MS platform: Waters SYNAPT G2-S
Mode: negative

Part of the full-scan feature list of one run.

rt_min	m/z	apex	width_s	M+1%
1.84	244.083	1.7e3	8	-
1.84	277.120	1.7e3	6	-
1.84	342.085	1.6e3	8	-
1.84	286.059	1.4e3	8	-
1.84	290.070	6.4e2	19	-
1.87	194.046	4.1e3	7	-
1.87	305.034	4.1e3	5	-
1.87	291.018	2.2e3	8	-
1.87	264.091	2.2e3	10	-
1.87	337.054	1.5e3	6	-
1.87	233.103	1.5e3	6	-
1.87	231.087	1.2e3	8	-
1.87	288.108	1.2e3	6	-
1.87	272.024	9.1e2	12	-
1.87	366.123	8.5e2	7	-
1.87	283.129	7.8e2	7	-
1.87	383.059	5.6e2	10	-
1.88	238.969	4.3e3	3	-
1.88	329.081	2.9e3	4	-
1.88	332.044	2.3e3	7	-
1.88	278.070	2.0e3	8	-
1.88	124.007	1.6e3	15	-
1.88	258.008	1.0e3	14	-
1.90	303.018	1.9e3	6	-
1.90	367.068	1.3e3	10	-
1.90	116.050	7.8e2	3	-
1.90	283.987	6.5e2	7	-
1.92	415.089	4.1e3	5	15
1.92	227.103	3.5e3	5	-
1.92	270.008	2.4e3	3	-
1.92	222.077	2.1e3	4	-
1.92	216.087	1.8e3	7	-
1.92	347.135	1.3e3	10	-
1.92	243.134	1.1e3	7	-
1.92	245.114	8.4e2	3	-
1.92	321.064	7.5e2	9	-
1.92	545.061	7.0e2	6	-
1.92	210.077	6.1e2	8	-
1.93	308.117	4.3e3	5	-
1.93	302.136	3.6e3	6	-
